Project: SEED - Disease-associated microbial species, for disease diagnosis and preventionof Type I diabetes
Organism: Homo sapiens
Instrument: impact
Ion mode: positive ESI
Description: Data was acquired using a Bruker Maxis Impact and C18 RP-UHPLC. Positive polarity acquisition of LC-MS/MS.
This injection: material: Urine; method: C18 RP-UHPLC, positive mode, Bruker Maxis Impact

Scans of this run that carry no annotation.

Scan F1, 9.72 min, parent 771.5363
771.540 100
226.958 10
725.517 9
725.853 8
769.456 5
769.547 4
447.306 3
769.217 3
726.532 3
726.187 3
362.936 3
679.475 3
769.955 2
505.350 2
749.041 2
748.538 2
768.877 2
563.387 2

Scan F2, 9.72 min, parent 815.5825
815.586 100
786.563 12
787.064 6
813.979 3
813.473 2
787.559 2
785.551 1
813.611 1
813.558 1
226.956 1
563.388 1
505.351 1
679.484 1
117.093 1
621.437 1
786.059 1
812.532 1
447.302 1

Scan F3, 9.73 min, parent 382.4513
382.452 100
85.102 4

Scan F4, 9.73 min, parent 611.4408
611.444 100
609.440 7
337.116 7
609.523 5
216.929 4
200.957 4
158.972 3
309.283 3
226.956 3
609.095 3
608.778 3
608.915 3
608.425 3

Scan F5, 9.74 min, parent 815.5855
815.586 100
786.563 2
787.068 1
813.990 1
447.307 1
813.490 1
563.394 1
233.180 1
505.349 1
389.264 1
175.137 1
157.108 1
813.615 1
621.430 1

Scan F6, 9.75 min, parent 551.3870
551.387 100
337.117 5
549.369 3
226.959 2

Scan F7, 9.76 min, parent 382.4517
382.452 100
107.973 8
90.981 5

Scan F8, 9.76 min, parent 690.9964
690.993 100
226.958 16
216.927 8
552.548 7
625.438 6
90.979 5
689.495 5
688.808 4
158.970 4
687.550 3
688.969 3
688.532 3
687.497 3
420.890 2

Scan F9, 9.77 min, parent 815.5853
815.585 100
505.351 1
563.393 1
389.262 1
447.306 1
621.434 1
679.479 1

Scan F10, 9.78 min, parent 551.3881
551.387 100
549.883 2
216.928 1
548.398 1
240.925 1

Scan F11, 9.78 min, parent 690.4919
690.490 100
226.958 13
216.931 7
688.565 5
687.495 5
687.558 4
688.490 4
552.546 4
625.438 3
158.966 3
352.911 3
686.978 2
267.124 2
669.471 2

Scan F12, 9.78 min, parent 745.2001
725.521 100
725.852 99
745.203 95
726.188 60
726.524 27
741.606 15
726.854 14
742.603 11
743.514 8
743.031 6
742.520 6
265.970 5
743.608 5
496.351 4
727.199 3
725.736 3
389.262 2
726.028 2

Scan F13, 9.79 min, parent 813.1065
447.306 100
505.348 74
563.388 59
389.263 58
679.486 56
621.434 55
737.528 49
117.093 41
186.129 41
157.107 41
175.136 39
795.564 34
233.182 32
157.126 29
622.440 28
564.401 25
680.482 23
634.599 23

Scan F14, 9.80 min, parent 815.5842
815.584 100
505.350 1
621.433 1
447.306 1
679.480 1
175.137 1
563.391 1
389.260 1
117.094 1
186.129 1

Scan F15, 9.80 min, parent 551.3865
551.386 100
447.304 1
389.260 1
415.325 1
505.346 1
548.405 1
467.330 1

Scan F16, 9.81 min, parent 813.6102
447.306 100
505.350 98
621.433 93
679.479 82
563.391 80
389.263 64
737.521 54
186.129 51
175.137 49
795.562 48
117.094 44
157.126 37
157.108 30
564.395 30
796.566 29
215.152 29
680.480 28
233.182 26

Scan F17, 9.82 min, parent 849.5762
815.584 100
816.086 95
816.587 53
817.088 23
817.592 6
814.572 2
815.960 2
815.078 2
815.425 1
816.236 1
818.092 1
816.445 1

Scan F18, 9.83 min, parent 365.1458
365.147 100
90.979 62
158.969 38
226.958 18
184.894 9
243.104 5

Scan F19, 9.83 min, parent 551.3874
551.387 100
389.263 1
447.304 1

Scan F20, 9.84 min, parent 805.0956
447.306 100
505.349 87
801.562 78
117.094 74
389.260 69
621.438 68
563.393 68
679.476 64
737.518 48
175.138 47
186.130 35
331.218 32
233.181 29
802.069 28
801.061 28
795.561 26
622.439 26
313.206 26

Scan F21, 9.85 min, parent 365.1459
365.146 100
90.979 62
158.968 36
226.954 12
184.896 10
243.106 5

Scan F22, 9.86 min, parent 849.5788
815.586 100
816.087 96
816.590 54
817.088 19
817.597 6
814.569 3
815.072 3
816.477 2
818.091 2
846.107 2
815.414 1

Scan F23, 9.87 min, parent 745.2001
745.203 100
725.520 39
725.853 34
726.187 29
726.521 12
741.605 10
742.607 6
743.607 3
226.959 3
726.864 3
725.449 3
743.519 3
438.303 2
409.284 2
741.551 2
380.258 2
583.418 2
725.735 2

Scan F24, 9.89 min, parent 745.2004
745.201 100
725.854 28
725.519 26
726.189 13
726.523 9
741.600 6
742.610 6
726.860 3
409.275 2
743.606 2
742.544 2
226.957 2
743.519 2
725.743 2
742.512 2
438.293 1
525.365 1
725.653 1

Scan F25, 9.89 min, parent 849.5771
815.585 100
816.087 94
816.589 54
817.088 21
845.610 6
814.576 6
846.115 5
817.591 5
815.076 3
846.609 3
815.967 2
815.314 1
816.418 1
847.093 1
815.916 1
506.870 1

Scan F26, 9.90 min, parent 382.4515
382.451 100
107.967 5

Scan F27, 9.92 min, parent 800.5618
800.562 100
389.262 4
447.303 3
563.396 3
745.538 2
505.351 2
175.139 2
226.960 2
795.567 2
621.432 2
157.128 2
797.581 2
737.524 2
777.561 2
744.858 2
679.487 2
796.572 1
745.205 1

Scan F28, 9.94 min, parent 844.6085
844.607 100
815.586 10
816.087 6
841.942 5
842.279 4
841.607 4
842.602 3
816.585 2
842.939 1
226.957 1
447.308 1
389.263 1
505.347 1
621.433 1
157.109 1
563.391 1
842.122 1
795.566 1

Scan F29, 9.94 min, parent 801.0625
801.063 100
226.958 5
799.559 3
745.202 3
621.438 3
563.390 2
745.539 2
737.528 2
797.626 2
447.302 2
389.260 2
505.348 2
186.131 2
744.865 2
777.548 2
87.047 2
679.480 2
798.603 2

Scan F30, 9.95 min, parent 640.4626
640.467 100
637.460 18
637.201 8
638.459 8
637.707 6
636.958 5
638.957 5
637.954 5
226.957 5
158.969 3
638.405 3
365.148 3
390.863 3
638.525 3
638.916 3
637.523 3
265.966 3
283.274 3

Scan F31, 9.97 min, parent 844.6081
844.609 100
841.941 1
505.349 1
842.617 1
447.303 1
815.586 1
841.606 1
842.276 1
563.393 1
621.438 1
679.477 1
737.526 1
186.130 1
389.265 1

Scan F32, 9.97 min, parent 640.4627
640.466 100
637.455 18
638.467 10
637.961 7
390.860 6
637.201 6
637.553 5
226.960 5
636.948 5
325.210 4
330.892 4
362.873 4
637.868 4
158.967 4
243.949 3
637.377 3
430.863 3
90.976 3

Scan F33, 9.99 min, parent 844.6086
844.608 100
447.308 1
505.346 1
621.435 1
841.940 1
679.479 1
563.394 1
842.277 1
841.607 1
389.261 1
186.129 1

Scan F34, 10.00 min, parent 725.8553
725.855 100
723.505 2
467.323 2
723.577 2
409.280 1
438.297 1
621.432 1
216.929 1
723.002 1
496.848 1
117.095 1
175.140 1
583.909 1
380.255 1
722.495 1
447.309 1
351.235 1
389.264 1

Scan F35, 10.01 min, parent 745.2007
745.204 100
262.261 9
725.853 6
725.524 6
726.189 3
544.523 2
263.263 2
409.276 2
726.520 2
496.345 2
447.304 2
438.301 2
280.272 1
562.536 1
545.523 1
250.258 1
743.502 1
583.414 1

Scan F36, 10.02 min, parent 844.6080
844.608 100
447.306 1
621.436 1
679.478 1
505.350 1
563.394 1
737.522 1
841.939 1
117.094 1
389.262 1

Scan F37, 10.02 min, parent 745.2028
745.203 100
262.261 8
725.519 5
725.855 4
726.188 3
544.524 2
562.536 2
438.302 2
263.263 1
737.526 1
741.594 1
250.260 1
467.324 1
525.365 1
726.527 1
409.278 1
679.479 1
389.260 1

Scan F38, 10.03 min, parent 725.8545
725.855 100
723.505 2
467.325 2
409.273 2
438.301 2
380.261 2
226.958 2
496.343 2
447.306 2
117.094 1
389.264 1
563.392 1
186.131 1
157.107 1
722.484 1
467.822 1
554.887 1
564.394 1

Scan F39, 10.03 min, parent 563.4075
226.958 100
158.968 56
447.304 35
438.303 34
389.266 33
438.806 33
409.277 30
313.208 30
380.258 24
467.328 23
117.095 22
331.219 18
561.376 18
90.980 17
390.264 17
380.764 16
561.412 16
351.237 16

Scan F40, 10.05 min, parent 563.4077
226.959 100
158.970 61
447.306 41
380.257 30
409.277 29
117.094 28
389.260 27
467.323 27
313.209 26
409.780 25
438.300 23
380.760 19
561.421 19
505.351 17
371.253 16
561.379 16
331.218 15
90.978 14

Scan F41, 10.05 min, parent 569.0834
226.958 100
158.969 72
90.979 25
505.349 16
389.263 14
447.306 14
566.408 13
566.909 11
563.390 10
313.207 8
380.258 7
380.761 7
438.302 7
331.221 6
506.354 5
487.341 5

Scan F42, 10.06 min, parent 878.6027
844.609 100
845.111 89
845.613 54
846.115 20
846.613 5
844.102 3
843.606 2
847.120 1
844.951 1

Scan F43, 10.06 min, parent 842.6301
505.348 100
563.393 96
447.305 92
679.479 84
621.436 82
389.263 77
737.525 76
117.094 64
795.568 55
175.138 52
186.129 45
226.958 43
233.182 41
680.481 38
842.620 35
157.125 33
796.573 32
157.108 32

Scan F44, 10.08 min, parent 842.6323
447.305 100
621.434 93
679.478 92
563.391 92
505.350 76
389.262 74
737.522 60
175.138 58
795.566 58
186.129 50
117.094 50
157.107 43
157.126 42
215.150 35
226.957 32
738.523 30
506.348 29
680.481 29

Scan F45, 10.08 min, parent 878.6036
844.609 100
845.110 89
845.611 58
846.114 23
846.611 5
844.486 3
843.608 3
844.113 2
844.863 1
847.121 1
874.641 1
226.958 1

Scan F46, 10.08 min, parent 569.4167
226.958 100
158.969 71
389.259 15
447.306 14
566.904 14
505.348 13
90.979 10
563.396 9
438.302 8
331.226 7
564.396 6
566.411 6

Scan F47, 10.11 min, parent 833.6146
830.087 100
830.588 62
829.584 30
831.090 25
831.589 10
447.305 10
563.391 9
117.094 9
505.349 8
389.262 8
621.437 8
679.476 7
157.108 6
226.956 6
737.521 5
795.565 4
331.219 4
622.441 3

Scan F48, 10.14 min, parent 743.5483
467.323 100
438.299 99
496.339 94
467.826 65
737.521 64
525.365 64
447.304 59
380.258 59
409.280 57
679.478 51
725.853 50
389.261 50
740.520 50
117.094 47
505.349 42
563.387 39
351.237 39
741.604 39

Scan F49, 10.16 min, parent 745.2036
745.203 100
467.323 1
525.367 1
438.303 1
496.343 1
467.826 1
447.305 1
380.257 1
737.527 1
409.281 1
554.389 1
563.394 1
679.483 1
725.521 1
583.410 1
525.870 1
438.804 1
496.851 1

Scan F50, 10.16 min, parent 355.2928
355.293 100
90.979 12
80.951 7
216.931 3

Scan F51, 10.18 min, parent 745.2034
745.203 100
438.303 1
467.324 1
496.343 1
737.523 1
447.306 1
409.280 1
679.478 1
554.392 1
438.802 1
380.256 1
496.847 1
621.443 1
467.828 1
525.366 1
389.262 1
409.781 1
525.871 1

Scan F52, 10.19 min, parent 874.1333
874.132 100
872.623 4
844.611 2
845.105 1
563.395 1
621.439 1
447.305 1
505.350 1
679.484 1
117.095 1

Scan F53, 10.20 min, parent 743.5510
467.323 100
438.301 75
496.346 73
525.369 71
737.519 60
409.279 59
380.256 52
447.308 48
621.439 46
554.391 43
467.826 43
679.481 42
583.406 41
389.264 38
525.870 38
554.888 35
563.399 33
496.847 32

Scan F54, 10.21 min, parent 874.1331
874.133 100
872.621 4
563.396 1
505.354 1
737.521 1
621.436 1
447.308 1
389.262 1
679.482 1
186.129 1

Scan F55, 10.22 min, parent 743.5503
438.303 100
467.323 88
525.369 68
409.280 68
447.308 58
389.262 57
380.260 52
496.348 50
737.522 48
554.391 46
438.804 45
467.822 44
496.846 40
226.956 40
117.094 39
505.347 39
679.474 39
351.235 38

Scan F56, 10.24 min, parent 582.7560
447.307 100
164.925 76
389.264 69
409.279 55
438.304 53
467.323 49
380.259 48
580.404 45
117.094 42
409.781 40
505.349 39
580.065 39
351.238 35
226.960 30
467.827 28
175.136 27
313.207 26
233.180 25

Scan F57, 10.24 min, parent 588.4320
447.305 100
563.390 91
389.264 83
505.351 65
438.302 53
409.283 49
380.264 41
117.095 37
467.320 34
331.222 30
390.264 29
448.311 26

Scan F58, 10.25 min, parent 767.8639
745.204 100
744.868 92
745.538 75
745.872 36
746.206 16
226.957 10
746.540 5
764.882 3
362.937 3
764.555 2
746.877 2
764.222 2
158.970 2
746.001 2
430.926 2
294.946 1
765.210 1
745.764 1

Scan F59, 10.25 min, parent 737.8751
438.302 100
496.346 95
467.323 87
409.279 75
525.364 58
438.803 51
380.259 50
447.310 44
389.263 44
117.095 38
226.958 36
467.827 36
554.389 36
735.540 36
734.543 34
496.848 33
583.409 29
409.780 29

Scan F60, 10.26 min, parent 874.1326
874.133 100
872.620 3
447.304 1
621.437 1
505.351 1
563.392 1
679.482 1
737.530 1
186.129 1

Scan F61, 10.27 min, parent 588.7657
447.304 100
563.394 86
389.262 67
505.352 63
409.279 49
331.219 35
467.324 34
380.258 32
438.303 31
409.777 31
496.346 27
313.207 27
117.094 26

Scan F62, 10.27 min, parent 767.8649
745.203 100
744.869 92
745.539 71
745.873 28
746.208 17
226.958 10
746.539 7
764.552 4
362.937 3
765.212 3
765.551 2
746.868 2
764.894 2
764.203 2
158.970 2
745.076 2
745.345 2
294.948 1

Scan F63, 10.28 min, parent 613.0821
590.420 100
590.085 93
590.753 49
591.085 24
591.420 6
610.097 5
609.768 5
216.931 4
226.960 4
589.416 3
158.971 3
610.454 2
589.993 2
164.929 2
591.753 2
589.744 2
270.987 2
90.979 2

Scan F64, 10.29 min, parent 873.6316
873.631 100
505.350 1
447.307 1
621.436 1
563.392 1
679.480 1
737.527 1
389.262 1

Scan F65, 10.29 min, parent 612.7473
590.420 100
590.085 85
590.753 63
591.087 17
609.765 15
609.433 12
610.102 6
591.419 6
610.438 5
226.956 3
589.415 2
591.755 2
610.781 2
610.950 2
609.947 2
590.004 2
164.925 1
216.931 1

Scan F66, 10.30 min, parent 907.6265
873.632 100
874.133 99
874.635 54
875.136 27
875.638 8
226.958 4
874.040 4
872.625 3
744.875 2
362.935 2
873.130 2
745.208 2
873.971 2
876.139 1
904.114 1
430.930 1
873.443 1
874.393 1

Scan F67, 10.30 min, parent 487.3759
487.374 100
158.969 11
90.980 10
216.930 9
226.957 6
485.354 4
240.921 3
80.949 2
148.939 2

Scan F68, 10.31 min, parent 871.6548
447.306 100
621.438 93
679.480 82
737.521 79
505.349 75
563.392 73
389.264 64
117.095 60
795.565 52
175.139 48
186.130 48
680.486 36
853.619 36
564.400 34
157.126 34
868.593 34
869.100 30
448.308 28

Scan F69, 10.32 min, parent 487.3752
487.377 100
158.968 12
90.979 8
216.930 5
485.360 5
226.958 5
217.089 4
80.952 4
240.924 3
485.294 2

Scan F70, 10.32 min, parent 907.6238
873.632 100
874.133 90
874.636 54
875.138 24
875.642 7
226.957 4
903.659 4
876.143 3
904.162 2
873.514 2
430.926 2
744.861 2
362.939 2
745.199 2
904.644 2
873.451 1
873.127 1
872.631 1

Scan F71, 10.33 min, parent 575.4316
575.431 100
164.926 19
261.152 9
573.419 9
142.942 8
337.111 7
573.466 7
226.956 6
573.362 5
261.118 5
365.148 4
573.865 4
157.127 3
90.979 3
505.357 3
573.192 3
563.388 3
108.088 3

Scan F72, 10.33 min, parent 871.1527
679.482 100
621.439 89
505.351 84
447.306 80
737.527 75
563.393 74
175.138 62
389.262 60
157.109 53
738.526 45
795.567 44
99.082 43
186.130 42
680.485 41
157.129 38
869.094 36
117.094 36
868.595 35

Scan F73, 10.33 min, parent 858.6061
858.608 100
226.957 10
389.263 9
621.439 8
679.483 7
737.524 7
117.093 6
505.347 5
157.127 5
563.393 5
175.138 4
186.130 4
795.566 4
855.680 4
447.307 3
158.968 3
853.617 3
745.204 3

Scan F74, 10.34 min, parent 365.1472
365.148 100
90.979 58
158.968 33
226.958 13
105.037 4
161.024 4
243.106 4
